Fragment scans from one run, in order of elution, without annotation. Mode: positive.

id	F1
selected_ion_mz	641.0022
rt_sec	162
[641.006, 489] [622.032, 334] [602.030, 999]
[582.013, 280] [541.010, 253] [466.149, 298]
[394.123, 328] [369.185, 271] [345.189, 388]
[316.356, 257] [309.181, 245] [271.944, 289]
[204.061, 262] [163.075, 280]
END

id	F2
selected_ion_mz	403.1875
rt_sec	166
[403.188, 262] [372.164, 55] [356.166, 116]
[355.168, 999] [327.158, 57] [325.159, 177]
[319.146, 68] [311.141, 66] [266.132, 72]
[265.140, 144] [213.061, 58] [181.076, 54]
[119.083, 56] [97.061, 55]
END

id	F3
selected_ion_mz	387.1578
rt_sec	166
[387.162, 260] [340.137, 295] [339.177, 111]
[339.137, 999] [325.154, 108] [310.133, 126]
[309.123, 519] [291.151, 336] [291.108, 126]
[264.132, 114] [263.115, 145] [261.080, 102]
[241.008, 108] [201.130, 110]
END

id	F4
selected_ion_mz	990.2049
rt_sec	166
[985.136, 38] [647.641, 35] [622.024, 52]
[544.126, 43] [371.189, 175] [370.185, 246]
[369.181, 999] [365.114, 37] [339.154, 36]
[338.168, 145] [292.159, 70] [250.165, 38]
[250.120, 42] [248.109, 33]
END

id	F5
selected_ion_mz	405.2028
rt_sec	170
[374.182, 111] [345.179, 53] [344.171, 154]
[343.215, 71] [343.169, 999] [338.183, 53]
[285.052, 43] [245.068, 44] [238.117, 60]
[199.122, 79] [161.071, 50] [157.092, 50]
[156.123, 50] [100.074, 52]
END

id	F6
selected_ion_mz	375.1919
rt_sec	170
[375.194, 64] [345.177, 73] [344.174, 540]
[316.139, 197] [315.136, 999] [243.095, 39]
[215.085, 47] [214.089, 43] [177.077, 60]
[176.073, 396] [168.104, 120] [163.065, 45]
[162.057, 87] [152.107, 40]
END

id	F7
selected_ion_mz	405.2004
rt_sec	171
[385.110, 161] [374.165, 207] [355.174, 161]
[343.162, 999] [325.137, 141] [291.157, 157]
[273.069, 175] [272.130, 161] [225.098, 145]
[210.091, 152] [198.112, 214] [176.075, 151]
[133.068, 144] [124.114, 154]
END

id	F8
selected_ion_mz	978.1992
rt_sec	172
[649.097, 39] [622.031, 49] [595.133, 38]
[359.193, 61] [358.269, 47] [358.192, 204]
[357.183, 999] [356.170, 51] [355.160, 37]
[339.173, 65] [326.165, 139] [309.115, 38]
[254.115, 37] [201.091, 40]
END

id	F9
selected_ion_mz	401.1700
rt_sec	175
[401.170, 865] [380.186, 199] [370.151, 395]
[353.152, 999] [352.147, 256] [336.128, 199]
[324.139, 327] [323.148, 609] [306.113, 411]
[278.112, 195] [263.118, 230] [213.074, 470]
[212.070, 639] [184.082, 259]
END

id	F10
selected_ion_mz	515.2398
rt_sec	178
[513.200, 163] [496.266, 128] [353.193, 361]
[337.148, 153] [336.196, 132] [322.171, 999]
[321.146, 145] [311.195, 150] [295.098, 147]
[273.096, 132] [261.109, 136] [215.105, 141]
[167.037, 144] [135.114, 139]
END

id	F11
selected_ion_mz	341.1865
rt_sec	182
[341.185, 999] [339.132, 124] [285.081, 111]
[236.126, 99] [233.140, 109] [226.124, 100]
[183.116, 127] [176.071, 97] [174.100, 103]
[167.067, 135] [162.058, 139] [135.088, 103]
[133.031, 111] [109.090, 99]
END

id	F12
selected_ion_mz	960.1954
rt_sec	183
[341.179, 27] [340.172, 235] [339.169, 999]
[309.156, 42] [308.151, 205]
END

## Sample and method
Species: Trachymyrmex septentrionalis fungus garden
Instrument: maXis
Method: C18 UHPLC, maXis Q-TOF ESI
Material: fungus garden
Extract: DCM:MeOH 2:1
Study: 20180213 NSF FGA metadata MassIVE
